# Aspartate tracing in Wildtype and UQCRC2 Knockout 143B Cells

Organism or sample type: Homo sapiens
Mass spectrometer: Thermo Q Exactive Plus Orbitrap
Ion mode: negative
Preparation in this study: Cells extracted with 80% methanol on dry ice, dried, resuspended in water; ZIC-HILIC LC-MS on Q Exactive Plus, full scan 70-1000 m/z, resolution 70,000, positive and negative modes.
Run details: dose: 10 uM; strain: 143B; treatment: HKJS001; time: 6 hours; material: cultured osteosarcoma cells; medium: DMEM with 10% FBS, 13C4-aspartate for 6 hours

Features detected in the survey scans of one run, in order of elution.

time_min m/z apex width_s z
1.45 772.528 5.8e4 7 -
1.45 916.569 5.2e4 10 1
1.45 914.553 4.6e4 9 -
1.45 307.194 3.8e4 35 -
1.45 720.497 3.6e4 7 -
1.45 421.226 7.6e4 16 1
1.45 365.342 5.8e4 10 1
1.45 538.519 4.5e4 12 1
1.45 562.520 4.1e4 7 1
1.45 285.222 3.3e4 13 -
1.45 698.557 2.8e4 12 1
1.45 329.248 2.7e4 16 1
1.45 522.488 2.4e4 12 1
1.45 397.226 2.3e4 17 -
1.47 101.023 2.7e5 100 -
1.47 738.509 1.2e5 13 1
1.47 534.488 8.0e4 7 1
1.47 816.539 7.1e4 14 1
1.47 777.564 5.7e4 16 -
1.47 644.598 5.5e4 12 -
1.47 508.472 3.6e4 7 -
1.47 327.232 3.2e4 12 -
1.47 918.584 2.9e4 7 -
1.47 156.110 2.7e4 6 -
1.47 618.582 4.1e4 13 -
1.47 380.254 3.5e4 9 -
1.47 572.481 2.9e4 10 1
1.47 331.263 2.4e4 13 -
1.49 866.555 2.2e5 13 1
1.49 892.570 1.7e5 13 1
1.49 826.560 8.0e4 13 1
1.49 714.508 6.7e4 14 -
1.49 740.523 5.5e4 12 1
1.49 93.035 3.2e4 9 -
1.49 309.222 3.1e4 10 -
1.49 393.262 2.6e4 9 -
1.49 306.207 2.3e4 29 -
1.50 671.465 9.2e4 20 -
1.50 646.614 6.1e4 16 1
1.50 388.252 5.7e4 17 1
1.50 688.492 4.8e4 16 1
1.50 337.184 2.7e4 22 1
1.52 894.586 1.3e5 14 1
1.52 743.543 1.2e5 22 -
1.52 776.560 1.1e5 19 -
1.52 828.576 1.1e5 20 -
1.52 84.989 3.0e4 7 -
1.52 303.232 4.7e4 19 -
1.52 695.464 3.0e4 19 -
1.52 645.602 2.7e4 12 -
1.54 750.545 2.5e5 19 1
1.54 419.256 8.6e4 21 -
1.54 768.550 8.6e4 22 -
1.54 852.576 7.8e4 16 1
1.54 279.163 6.9e4 15 -
1.54 830.591 5.9e4 26 -
1.54 697.480 5.2e4 17 -
1.54 736.530 3.9e4 10 -
1.54 297.046 3.2e4 32 -
1.54 162.957 3.2e4 10 -
1.54 88.061 2.8e4 6 -
1.54 381.231 2.8e4 19 -
1.55 327.190 7.5e4 17 -
1.55 323.168 5.7e4 20 -
1.55 283.280 3.5e4 95 -
1.55 619.434 2.9e4 19 1
1.55 618.486 2.7e4 27 -
1.55 325.203 2.5e4 6 -
1.57 742.539 2.0e5 23 -
1.57 716.524 1.6e5 20 1
1.57 871.590 1.3e5 19 -
1.57 806.555 1.2e5 19 -
1.57 645.449 8.2e4 23 -
1.57 239.059 7.7e4 30 -
1.57 299.148 7.6e4 19 -
1.57 829.579 6.8e4 16 -
1.57 157.128 6.5e4 7 -
1.57 309.174 6.2e4 19 -
1.57 728.524 4.0e4 14 -
1.57 211.169 3.2e4 25 -
1.57 164.107 2.8e4 6 -
1.57 214.188 2.6e4 9 -
1.57 129.037 2.5e4 7 -
1.57 616.470 1.4e5 19 1
1.57 699.496 1.2e5 22 -
1.57 445.272 5.7e4 28 -
1.57 353.200 3.9e4 26 -
1.57 642.486 3.6e4 19 1
1.57 698.485 2.8e4 19 -
1.59 313.164 1.8e5 20 1
1.59 83.024 1.6e5 6 -
1.59 778.562 9.8e4 23 -
1.59 854.591 9.7e4 17 -
1.59 223.028 9.6e4 36 -
1.59 896.601 8.7e4 19 1
1.59 856.606 7.4e4 16 -
1.59 805.579 7.0e4 22 -
1.59 832.570 6.2e4 17 -
1.59 584.357 5.3e4 27 -
1.59 120.055 4.8e4 46 -
1.59 725.511 4.5e4 14 -
1.59 880.606 3.1e4 6 -
1.59 126.055 2.6e4 7 -
1.59 94.067 2.6e4 12 -
1.59 410.237 4.4e4 19 -
1.59 647.465 4.1e4 30 1
1.59 363.230 2.5e4 20 -
1.61 745.558 8.0e4 20 -
1.61 807.559 6.9e4 13 1
1.61 91.176 6.8e4 17 -
1.61 700.501 6.4e4 23 -
1.61 758.570 6.0e4 17 -
1.61 796.561 5.3e4 23 -
1.61 780.539 5.2e4 17 -
1.61 283.137 4.9e4 14 1
1.61 730.539 4.3e4 13 -
1.61 299.259 4.2e4 29 -
1.61 91.288 3.5e4 19 -
1.61 149.008 3.3e4 13 -
1.61 165.054 3.0e4 6 -
1.61 119.034 2.7e4 10 -
1.61 237.133 2.6e4 29 -
1.61 275.169 2.4e4 10 -
1.62 253.181 6.3e4 16 -
1.62 672.470 4.9e4 23 -
1.62 646.453 4.2e4 22 -
1.62 297.170 4.0e4 14 -
1.62 341.187 4.0e4 17 -
1.62 283.110 2.6e4 10 -
1.64 765.573 1.0e5 26 -
1.64 674.484 9.2e4 24 1
1.64 834.585 6.7e4 23 -
1.64 855.595 5.5e4 22 -
1.64 85.998 4.3e4 108 -
1.64 342.191 4.1e4 14 -
1.64 251.165 3.6e4 13 -
1.64 325.157 3.5e4 17 -
1.64 831.594 3.0e4 9 -
1.64 144.065 2.9e4 7 -
1.64 313.078 2.8e4 20 -
1.64 381.203 2.8e4 51 -
1.64 265.180 1.2e5 14 1
1.66 123.901 1.9e5 108 -
1.66 744.555 1.6e5 23 -
1.66 804.576 1.1e5 27 -
1.66 780.576 1.0e5 29 -
1.66 872.599 8.9e4 26 1
1.66 237.185 8.7e4 12 -
1.66 157.116 7.3e4 16 -
1.66 277.144 7.1e4 12 1
1.66 295.137 6.3e4 13 -
1.66 309.153 5.7e4 17 -
1.66 108.044 4.6e4 70 -
1.66 857.610 3.7e4 22 -
1.66 186.157 3.5e4 12 -
1.66 99.080 3.4e4 90 -
1.66 93.030 3.4e4 13 -
1.66 116.933 3.4e4 23 -
1.66 283.228 3.3e4 71 -
1.66 121.065 2.5e4 7 -
1.66 297.134 2.3e4 13 -
1.67 249.153 1.7e5 9 1
1.67 225.185 8.5e4 22 -
1.67 405.277 2.4e4 26 -
1.69 806.591 2.2e5 32 -
1.69 673.481 2.1e5 24 -
1.69 271.228 9.9e4 19 1
1.69 83.049 3.9e4 25 -
1.69 850.608 3.4e4 30 -
1.69 92.024 2.8e4 6 -
1.69 267.143 2.8e4 22 -
1.69 311.150 4.8e4 19 -
1.69 241.144 3.9e4 42 -
1.69 239.128 3.8e4 10 -
1.69 659.501 3.0e4 32 -
1.69 685.516 2.8e4 28 -
1.69 414.212 2.7e4 14 1
1.71 248.079 6.3e4 14 -
1.71 108.020 4.9e4 26 -
1.71 781.579 4.9e4 36 -
1.71 125.899 4.7e4 10 -
1.71 808.603 4.1e4 9 -
1.71 283.146 3.9e4 13 1
1.71 100.039 2.9e4 9 -
1.71 223.133 2.9e4 41 -
1.71 99.924 2.7e4 9 -
1.71 195.102 2.6e4 6 -
1.71 378.166 3.0e4 14 -
1.71 254.069 2.7e4 7 -
1.71 500.277 2.5e4 26 -
1.71 313.238 2.5e4 22 -
1.71 480.309 2.3e4 29 -
1.73 252.073 2.6e5 8 -
1.73 157.130 6.0e4 12 -
1.73 235.137 4.3e4 9 -
1.73 362.145 3.6e4 10 -
1.73 255.124 3.5e4 13 -
1.73 268.068 3.3e4 9 -
1.73 214.188 3.2e4 16 -
1.73 294.179 3.1e4 41 -
1.73 241.071 2.5e4 10 -
1.74 225.149 4.0e4 41 -
1.74 437.267 2.5e4 27 -
1.76 848.600 2.2e5 35 1
1.76 556.325 8.0e4 23 1
1.76 195.138 6.0e4 20 -
1.76 353.048 5.3e4 10 1
1.76 832.607 5.3e4 26 -
1.76 285.134 4.8e4 11 -
1.76 209.117 2.5e4 6 -
1.76 201.149 2.4e4 7 -
1.76 243.196 4.6e4 15 -
1.76 435.251 2.9e4 30 1
1.76 522.283 2.6e4 27 -
1.78 807.595 1.0e5 33 -
1.78 91.176 4.5e4 16 -
1.78 283.191 4.5e4 24 -
1.78 207.138 4.5e4 23 -
1.78 874.617 4.2e4 26 -
1.78 409.235 3.8e4 32 -
1.78 208.101 3.4e4 6 -
1.78 253.123 3.0e4 9 -
1.78 142.094 2.8e4 6 -
1.78 152.034 2.5e4 7 -
1.79 285.206 3.4e4 26 -
1.81 211.133 9.4e4 23 -
1.81 123.080 3.7e4 19 -
1.81 187.107 2.3e4 7 -
1.83 209.154 1.9e5 9 -
1.83 236.078 1.5e5 9 -
1.83 296.036 2.9e4 7 -
1.83 162.892 2.8e4 20 -
1.83 255.160 2.6e4 14 -
1.83 238.073 2.4e4 6 -
1.84 253.144 1.9e5 9 1
1.85 188.110 2.2e5 10 -
1.85 582.341 4.4e4 32 -
1.85 220.101 4.2e4 9 -
1.85 871.654 4.0e4 20 -
1.85 105.033 3.9e4 20 -
1.85 141.018 2.6e4 12 -
1.85 179.055 2.4e4 6 -
1.85 144.065 2.4e4 7 -
1.86 329.190 4.1e4 10 -
1.88 165.040 1.9e5 20 -
1.88 108.020 4.7e4 7 -
1.88 273.134 4.6e4 13 -
1.88 270.117 4.3e4 10 -
1.88 875.681 3.5e4 28 -
1.88 134.864 3.4e4 22 -
1.88 287.222 3.2e4 15 -
1.88 229.144 2.9e4 36 -
1.90 74.005 7.9e4 9 -
1.90 177.091 4.6e4 29 -
1.90 171.059 4.0e4 7 -
1.90 365.139 3.2e4 17 -
1.90 158.060 2.8e4 7 -
1.93 107.035 1.1e5 16 -
1.93 117.033 6.0e4 10 -
1.93 179.070 3.6e4 29 -
1.93 150.066 2.7e4 6 -
1.93 165.091 2.7e4 10 -
1.93 396.086 2.4e4 10 -
1.95 157.128 7.3e4 15 -
1.95 149.008 4.2e4 17 -
1.95 165.054 3.8e4 165 -
1.95 269.176 3.7e4 16 -
1.95 97.064 3.1e4 28 -
1.95 131.089 2.7e4 12 -
1.95 156.110 2.5e4 45 -
1.98 127.014 3.8e4 63 -
1.98 343.131 3.7e4 10 -
1.98 126.091 3.5e4 15 -
1.98 235.133 2.9e4 35 -
1.98 154.050 2.6e4 6 -
1.98 148.050 2.6e4 9 -
1.98 105.988 2.5e4 13 -
1.98 193.086 2.3e4 9 -
1.98 113.096 2.3e4 7 -
1.98 358.186 3.0e4 12 -
2.00 391.285 1.2e5 14 1
2.00 125.899 4.8e4 9 -
2.00 163.075 4.3e4 13 -
2.00 307.112 4.1e4 9 -
2.00 119.034 4.0e4 76 -
2.00 156.102 3.9e4 47 -
2.00 153.054 3.5e4 16 -
2.00 186.084 3.2e4 19 -
2.00 84.989 3.1e4 29 -
2.00 142.094 2.8e4 13 -
2.00 748.528 2.4e4 10 -
2.00 221.104 2.4e4 12 -
2.00 152.034 2.3e4 7 -
2.02 242.176 2.5e5 9 1
2.02 873.670 1.1e5 42 1
2.02 116.034 3.7e4 60 -
2.02 121.064 2.6e4 17 -
2.02 215.164 2.5e4 7 -
2.05 187.006 5.2e4 7 -
2.05 214.188 3.5e4 79 -
2.05 225.007 2.7e4 10 -
2.05 209.117 2.4e4 10 -
2.07 157.115 6.8e4 7 -
2.07 108.020 4.9e4 9 -
2.07 229.107 2.4e4 10 -
2.07 187.106 2.4e4 6 -
2.07 84.950 2.3e4 12 -
2.08 514.324 2.4e4 12 1
2.10 114.935 5.4e4 10 -
2.10 246.039 2.5e4 6 -
2.12 102.063 3.5e4 23 -
2.12 301.121 2.5e4 13 -
2.13 228.160 3.4e4 6 -
2.13 431.228 3.0e4 8 -
2.13 390.170 2.9e4 10 -
2.13 291.145 2.9e4 9 -
2.15 188.038 8.1e4 7 -
2.15 157.129 7.8e4 20 -
2.15 255.113 6.9e4 6 1
2.15 134.035 3.1e4 15 -
2.15 150.066 2.6e4 6 -
2.15 82.040 2.6e4 12 -
2.15 172.097 2.4e4 7 -
2.15 277.129 2.4e4 9 -
2.15 458.203 2.6e4 8 -
2.17 300.181 9.8e4 6 1
2.17 157.114 6.6e4 7 -
2.17 108.020 5.8e4 17 -
2.17 215.092 5.5e4 7 -
2.17 227.092 4.0e4 6 -
2.17 401.240 3.6e4 7 -
2.17 156.138 3.0e4 36 -
2.17 338.244 2.8e4 7 -
2.17 243.123 2.6e4 15 -
2.17 183.065 2.6e4 16 -
2.17 157.186 2.4e4 53 -
2.17 417.212 2.7e4 7 -
2.19 187.133 4.9e4 244 -
2.19 306.076 4.5e4 25 -
2.19 120.044 3.9e4 22 -
2.19 162.957 3.7e4 33 -
2.19 131.089 2.9e4 22 -
2.19 385.209 2.8e4 4 -
2.19 201.149 2.7e4 12 -
2.19 170.100 2.6e4 6 -
2.19 237.133 2.6e4 3 -
2.20 261.134 4.1e4 5 -
2.20 400.197 3.4e4 4 -
2.20 260.113 2.7e4 4 -
2.20 309.101 2.6e4 4 -
2.20 314.172 2.4e4 5 -
2.22 91.021 2.2e5 10 -
2.22 157.129 8.2e4 6 -
2.22 143.034 4.3e4 95 -
2.22 143.914 4.0e4 68 -
2.22 149.059 3.6e4 41 -
2.22 238.869 3.5e4 32 -
2.22 149.008 2.8e4 17 -
2.22 229.940 2.7e4 10 -
2.22 149.096 2.5e4 7 -
2.22 111.080 2.5e4 25 -
2.22 74.992 2.5e4 10 -
2.24 97.064 3.5e4 18 -
2.24 162.892 3.0e4 13 -
2.24 94.992 2.7e4 22 -
2.24 160.891 2.6e4 10 -
2.24 236.870 2.4e4 12 -
2.24 146.045 2.3e4 6 -
2.25 275.103 3.0e4 18 -
2.27 157.115 7.8e4 9 -
2.27 139.006 5.6e4 31 -
2.27 153.054 3.7e4 28 -
2.27 79.956 2.4e4 7 -
2.29 90.008 2.1e5 28 -
2.29 214.966 6.4e4 15 -
2.29 240.870 4.2e4 27 -
2.29 172.097 3.7e4 50 -
2.32 129.037 3.8e4 49 -
2.32 157.132 3.2e4 6 -
2.32 144.065 2.9e4 35 -
2.32 136.890 2.7e4 51 -
2.34 215.959 8.0e4 15 -
2.34 137.023 6.6e4 23 -
2.34 142.094 3.0e4 16 -
2.34 154.050 2.7e4 6 -
2.34 126.091 2.5e4 6 -
2.36 116.927 2.5e5 22 -
2.36 201.076 2.9e4 44 -
2.36 234.872 2.5e4 80 -
2.39 196.010 1.8e5 16 -
2.39 74.023 1.5e5 89 -
2.39 157.101 3.1e4 7 -
2.41 141.091 2.2e5 6 -
2.41 192.066 2.1e5 34 -
2.41 162.957 4.3e4 35 -
2.41 105.934 3.6e4 39 -
2.41 179.070 3.4e4 25 -
2.41 167.835 3.0e4 20 -
2.41 84.989 2.8e4 15 -
2.41 166.086 2.8e4 7 -
